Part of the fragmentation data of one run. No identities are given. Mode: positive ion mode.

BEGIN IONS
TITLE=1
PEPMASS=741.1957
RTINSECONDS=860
299.063 100
503.108 34
429.090 27
300.064 27
359.030 26
281.052 26
239.095 26
149.045 21
167.056 21
355.070 17
225.043 16
504.109 14
415.037 14
301.060 14
505.105 13
430.091 12
221.085 10
147.065 9
END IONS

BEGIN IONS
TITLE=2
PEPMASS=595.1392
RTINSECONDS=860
299.063 100
355.072 70
225.043 51
297.084 44
223.064 37
356.071 33
281.051 33
300.061 31
266.999 27
285.008 26
357.069 23
207.032 21
301.060 19
265.022 12
283.039 11
226.043 10
268.984 10
209.011 9
END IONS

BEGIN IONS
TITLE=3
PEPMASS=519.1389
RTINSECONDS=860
299.064 100
223.065 41
281.052 28
300.068 26
225.044 23
415.036 22
167.055 21
149.045 18
344.979 15
147.066 15
301.060 12
503.117 11
207.033 10
283.040 9
416.035 8
505.104 7
326.961 7
224.063 7
END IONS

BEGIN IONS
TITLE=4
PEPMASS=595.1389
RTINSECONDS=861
299.062 100
355.070 73
225.044 60
300.065 38
297.083 37
281.051 34
223.064 32
356.073 29
207.034 20
298.086 16
301.058 16
267.000 15
285.011 15
239.096 13
357.064 13
226.042 13
265.020 12
286.007 11
END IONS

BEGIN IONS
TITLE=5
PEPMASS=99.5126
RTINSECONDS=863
97.009 100
88.005 51
98.010 14
82.064 12
83.995 9
89.003 4
END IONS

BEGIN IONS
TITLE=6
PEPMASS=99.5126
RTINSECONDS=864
88.004 100
97.012 46
79.000 20
80.088 5
88.867 3
END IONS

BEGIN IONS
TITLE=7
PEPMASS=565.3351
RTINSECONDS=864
565.334 100
310.313 17
282.276 12
309.331 5
216.061 3
331.141 2
273.088 2
115.074 2
562.273 2
138.070 2
345.158 2
225.041 2
244.123 2
311.306 2
400.976 2
241.137 2
265.025 2
562.370 2
END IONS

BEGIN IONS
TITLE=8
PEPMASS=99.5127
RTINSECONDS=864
97.009 100
88.004 21
98.007 19
79.001 18
84.994 14
84.025 7
89.001 6
END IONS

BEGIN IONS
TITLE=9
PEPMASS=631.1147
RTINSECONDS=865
631.112 100
251.092 3
355.085 3
124.087 3
397.264 3
463.224 3
234.199 3
361.122 3
401.158 3
402.728 3
206.116 3
501.244 3
629.572 3
296.161 2
629.147 2
84.928 2
162.965 2
500.878 2
END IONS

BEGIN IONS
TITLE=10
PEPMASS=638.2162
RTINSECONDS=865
635.110 100
638.221 95
636.109 33
635.285 22
139.075 17
190.904 17
402.986 16
602.856 16
454.183 16
151.072 15
255.125 15
313.117 14
409.268 14
528.264 14
197.076 14
426.725 14
424.110 13
636.650 13
END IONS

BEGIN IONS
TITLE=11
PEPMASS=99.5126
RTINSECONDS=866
97.010 100
98.004 39
88.006 39
83.997 23
89.002 10
78.996 4
END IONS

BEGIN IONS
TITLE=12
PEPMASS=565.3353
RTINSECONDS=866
565.339 100
310.310 10
282.279 6
223.150 4
283.288 4
309.330 3
311.311 3
562.519 3
327.337 3
80.947 3
299.307 2
163.000 2
304.203 2
476.050 2
517.051 2
101.058 2
163.115 2
185.080 2
END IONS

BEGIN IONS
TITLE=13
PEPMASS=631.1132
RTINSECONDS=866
631.116 100
124.092 3
193.089 3
627.589 2
192.998 2
305.140 2
593.367 2
629.565 2
629.313 2
195.100 2
495.257 2
628.556 2
175.032 2
123.991 1
477.063 1
628.651 1
372.092 1
573.345 1
END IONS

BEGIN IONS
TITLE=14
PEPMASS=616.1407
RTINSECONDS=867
616.140 100
613.185 93
358.070 93
357.070 77
356.071 70
614.179 60
285.009 38
302.061 38
241.093 35
287.008 35
300.061 34
301.062 32
359.068 31
239.094 31
167.056 29
355.073 29
240.096 23
149.046 23
END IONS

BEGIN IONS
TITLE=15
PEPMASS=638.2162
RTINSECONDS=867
638.218 100
635.108 68
636.109 33
635.339 10
635.452 9
147.009 8
191.072 8
80.951 7
355.144 7
283.042 7
184.071 6
548.123 6
196.101 6
599.510 6
132.990 6
271.114 6
227.035 6
288.880 6
END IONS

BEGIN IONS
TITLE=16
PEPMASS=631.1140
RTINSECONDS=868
631.116 100
281.008 3
82.945 2
249.075 2
305.975 2
97.062 2
162.907 2
311.256 2
430.163 2
114.986 2
279.064 2
412.224 2
280.820 2
458.856 2
467.228 2
276.177 2
284.825 2
219.179 2
END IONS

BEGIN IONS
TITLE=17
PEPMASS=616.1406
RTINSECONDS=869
613.181 100
616.142 94
357.070 80
358.069 72
356.070 55
614.185 53
359.068 34
287.008 27
355.069 25
301.060 24
300.062 23
240.094 20
239.093 19
241.094 19
286.012 18
299.060 18
149.046 18
268.997 16
END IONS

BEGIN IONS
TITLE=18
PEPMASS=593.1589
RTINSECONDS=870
355.072 100
285.010 49
299.064 35
239.094 25
356.073 25
268.988 23
357.069 23
281.048 20
286.010 19
80.947 18
250.968 16
282.050 15
303.022 13
167.053 13
300.067 13
149.043 12
198.869 11
267.003 11
END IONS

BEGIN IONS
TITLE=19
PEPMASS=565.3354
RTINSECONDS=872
565.339 100
562.531 10
369.810 4
80.947 4
311.310 4
563.266 3
310.250 3
282.282 3
200.864 3
90.975 3
245.815 3
93.032 3
225.065 3
95.088 2
271.117 2
412.760 2
316.145 2
217.050 2
END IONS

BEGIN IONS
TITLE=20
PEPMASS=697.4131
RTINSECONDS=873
697.411 100
227.097 4
140.067 4
559.500 4
80.947 3
271.146 3
158.095 3
185.079 3
508.715 2
694.710 2
673.925 2
385.188 2
103.016 2
216.936 2
228.100 2
196.869 2
315.143 2
346.883 2
END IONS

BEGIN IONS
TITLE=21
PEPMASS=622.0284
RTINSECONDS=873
622.031 100
540.008 13
619.400 13
559.526 10
284.808 9
558.010 9
201.130 7
393.996 7
560.536 7
232.926 7
281.299 7
268.992 6
403.153 6
226.914 6
329.963 6
393.966 6
561.514 6
372.071 6
END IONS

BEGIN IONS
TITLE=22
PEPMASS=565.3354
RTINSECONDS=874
565.336 100
562.522 14
282.283 7
344.772 5
562.563 5
167.054 4
184.891 4
305.008 4
494.266 4
237.122 3
123.041 3
208.889 3
264.849 3
342.780 3
184.073 3
213.113 3
294.275 3
354.890 3
END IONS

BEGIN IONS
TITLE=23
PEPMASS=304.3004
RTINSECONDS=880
304.302 100
90.976 18
91.054 17
212.238 12
302.308 8
92.057 7
213.243 5
280.899 4
239.143 3
136.108 3
158.967 3
253.301 2
280.260 2
284.296 2
108.079 2
297.902 2
191.032 2
197.958 2
END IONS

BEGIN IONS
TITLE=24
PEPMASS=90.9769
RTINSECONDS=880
88.005 100
79.000 18
89.003 17
79.997 7
83.926 5
83.996 4
88.966 4
77.934 3
END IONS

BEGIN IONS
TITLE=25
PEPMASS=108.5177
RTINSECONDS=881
97.010 100
88.005 73
106.015 69
98.011 38
107.013 15
79.000 12
89.002 11
97.989 7
93.954 6
96.986 6
76.927 6
80.930 5
100.011 5
83.997 5
END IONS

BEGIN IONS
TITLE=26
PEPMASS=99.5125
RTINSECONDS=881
97.010 100
88.005 61
98.007 24
89.002 22
78.999 16
END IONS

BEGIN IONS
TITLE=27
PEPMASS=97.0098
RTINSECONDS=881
97.010 100
88.004 57
END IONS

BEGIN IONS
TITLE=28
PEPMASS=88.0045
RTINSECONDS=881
88.005 100
78.998 40
86.005 10
79.997 9
83.998 8
76.933 5
75.944 5
END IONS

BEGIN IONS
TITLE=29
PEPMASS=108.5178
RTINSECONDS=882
97.010 100
98.014 65
88.004 51
106.015 36
96.010 25
79.000 24
87.006 19
95.015 11
83.997 11
82.998 8
91.010 8
98.089 7
89.005 7
93.004 6
94.952 6
99.949 6
102.020 6
92.949 5
END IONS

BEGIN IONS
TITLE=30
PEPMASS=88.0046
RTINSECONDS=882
88.005 100
78.999 14
76.935 11
83.989 7
84.993 6
84.921 5
77.998 4
80.941 4
80.998 4
END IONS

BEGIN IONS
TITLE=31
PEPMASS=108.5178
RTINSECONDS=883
98.013 100
87.005 92
97.011 41
88.005 37
106.016 32
96.009 23
105.017 14
83.996 14
79.000 10
86.893 6
86.026 5
76.934 5
95.016 5
82.998 5
100.026 4
96.033 4
77.002 4
83.062 4
END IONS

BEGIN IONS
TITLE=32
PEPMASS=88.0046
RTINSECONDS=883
88.005 100
79.996 20
85.002 9
75.937 8
85.020 7
84.988 7
79.102 7
77.999 7
76.933 5
84.005 4
END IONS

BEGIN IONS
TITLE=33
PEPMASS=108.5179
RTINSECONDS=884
87.004 100
98.013 99
96.010 97
97.011 66
88.005 54
106.016 52
77.999 38
86.007 24
105.014 19
82.997 9
78.999 8
107.016 7
89.006 6
95.013 6
99.014 5
95.031 5
95.951 5
91.010 4
END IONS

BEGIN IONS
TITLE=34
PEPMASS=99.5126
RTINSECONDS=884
97.010 100
88.004 62
98.007 26
79.000 20
89.003 16
87.004 5
79.997 5
83.997 3
END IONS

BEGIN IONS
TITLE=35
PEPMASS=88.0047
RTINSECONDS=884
88.005 100
78.000 56
78.998 26
76.933 24
80.997 15
82.998 15
79.998 13
81.937 8
78.032 7
END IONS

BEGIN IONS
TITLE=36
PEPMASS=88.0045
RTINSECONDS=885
77.999 100
82.997 49
88.004 44
83.996 33
77.978 26
77.000 23
85.006 22
86.006 16
END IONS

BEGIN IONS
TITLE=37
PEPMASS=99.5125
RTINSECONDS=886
97.010 100
88.004 55
96.010 35
87.004 33
98.008 22
89.002 16
88.024 16
77.999 9
78.999 9
79.018 7
83.996 5
94.031 4
90.948 4
END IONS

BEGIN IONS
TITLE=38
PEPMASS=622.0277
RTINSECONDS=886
622.026 100
540.005 12
269.937 6
393.975 6
351.960 5
558.020 5
455.990 4
331.959 3
268.926 3
252.936 3
311.948 3
254.927 3
541.002 3
245.936 3
395.981 3
290.928 3
478.000 3
413.959 3
END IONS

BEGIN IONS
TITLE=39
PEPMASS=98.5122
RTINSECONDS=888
87.004 100
96.010 69
97.010 23
88.004 20
78.000 15
82.996 5
END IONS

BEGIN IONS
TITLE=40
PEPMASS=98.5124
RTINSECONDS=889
87.004 100
96.009 54
77.999 20
97.010 17
88.005 11
END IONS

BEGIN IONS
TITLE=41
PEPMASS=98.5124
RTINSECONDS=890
87.004 100
96.010 86
97.010 15
77.999 9
88.005 7
END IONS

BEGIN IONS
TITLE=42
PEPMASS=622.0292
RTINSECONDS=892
622.030 100
540.004 11
475.989 7
287.952 7
477.985 5
267.945 5
228.909 5
247.931 4
570.672 4
250.940 4
455.990 4
329.959 4
229.921 3
269.933 3
393.970 3
121.002 3
225.930 3
212.912 3
END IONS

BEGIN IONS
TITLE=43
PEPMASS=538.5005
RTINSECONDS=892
507.497 100
498.492 89
299.067 43
498.999 27
508.015 19
300.060 17
337.015 15
451.495 15
504.105 14
519.009 14
167.940 13
498.697 13
297.094 13
336.807 13
245.932 12
258.835 11
84.962 10
489.844 10
END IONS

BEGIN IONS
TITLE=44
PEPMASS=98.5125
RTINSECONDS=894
87.004 100
96.010 60
77.999 13
97.009 7
82.997 5
86.007 4
END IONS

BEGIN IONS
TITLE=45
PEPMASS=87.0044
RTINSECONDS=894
87.004 100
77.002 89
81.999 36
79.001 29
END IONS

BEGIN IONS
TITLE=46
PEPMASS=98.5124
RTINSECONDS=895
87.004 100
96.010 74
77.999 20
97.010 5
82.997 3
88.004 3
86.007 3
END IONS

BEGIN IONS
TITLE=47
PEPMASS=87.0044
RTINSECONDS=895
87.005 100
77.999 26
85.092 8
85.006 8
82.996 6
79.944 5
END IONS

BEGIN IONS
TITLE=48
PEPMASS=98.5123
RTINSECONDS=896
87.004 100
96.010 83
77.999 21
97.010 7
82.997 3
END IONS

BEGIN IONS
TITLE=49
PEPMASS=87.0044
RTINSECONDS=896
87.004 100
81.997 10
84.009 9
77.002 7
77.998 5
END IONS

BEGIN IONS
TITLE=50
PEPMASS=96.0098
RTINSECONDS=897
87.004 100
96.010 43
78.000 22
86.006 16
77.001 4
82.997 3
END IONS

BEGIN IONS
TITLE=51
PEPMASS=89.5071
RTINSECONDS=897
87.004 100
77.999 16
82.996 15
86.007 12
81.937 7
88.004 6
79.018 4
END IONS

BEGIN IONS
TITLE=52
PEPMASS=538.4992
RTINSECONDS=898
536.157 100
299.063 89
489.808 83
453.789 78
519.005 67
510.005 64
471.796 58
281.055 54
519.144 53
499.480 38
498.485 37
345.971 36
301.061 35
283.046 34
493.133 33
498.985 33
526.997 32
507.489 32
END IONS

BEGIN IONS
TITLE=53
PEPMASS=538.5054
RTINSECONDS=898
536.158 100
318.788 95
489.809 93
519.138 89
299.070 85
510.005 78
519.008 70
149.046 56
527.486 56
471.789 55
281.045 54
498.497 54
503.099 50
510.496 48
507.505 45
453.797 43
504.106 43
454.788 39
END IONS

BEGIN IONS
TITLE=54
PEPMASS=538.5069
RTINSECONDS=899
536.171 100
510.001 74
503.118 54
299.064 50
507.491 49
498.488 49
519.009 48
149.047 35
207.036 30
468.733 29
480.488 29
281.048 28
318.791 28
484.716 27
300.063 26
426.796 26
408.783 25
230.893 24
END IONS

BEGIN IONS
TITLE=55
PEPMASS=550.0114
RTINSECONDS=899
526.992 100
538.501 62
527.493 23
508.981 18
539.003 16
115.959 12
517.989 10
527.994 7
539.504 6
525.990 6
526.495 4
133.970 4
509.481 4
529.495 3
95.010 3
END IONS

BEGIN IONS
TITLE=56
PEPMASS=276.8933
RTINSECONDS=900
253.883 100
252.869 57
226.895 28
254.882 27
171.863 25
202.997 25
195.874 23
190.876 22
160.990 21
143.859 20
217.857 20
100.937 20
130.977 20
204.858 20
213.894 19
156.979 19
227.891 18
179.004 17
END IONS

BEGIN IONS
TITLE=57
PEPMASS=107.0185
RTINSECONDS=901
87.004 100
96.010 35
77.999 16
81.937 14
86.007 12
99.948 10
89.942 10
95.011 6
90.949 5
88.934 5
98.014 4
END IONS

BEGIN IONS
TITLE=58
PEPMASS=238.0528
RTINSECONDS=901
141.957 100
97.969 87
139.963 81
113.963 63
158.975 63
157.972 51
135.944 43
153.013 34
160.977 34
160.986 32
176.987 31
155.976 28
89.938 26
213.927 25
183.985 22
100.932 21
159.966 21
189.991 21
END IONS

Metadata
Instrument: maXis 4G
This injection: run type: blank
Study: Nobel twin study blood plasma
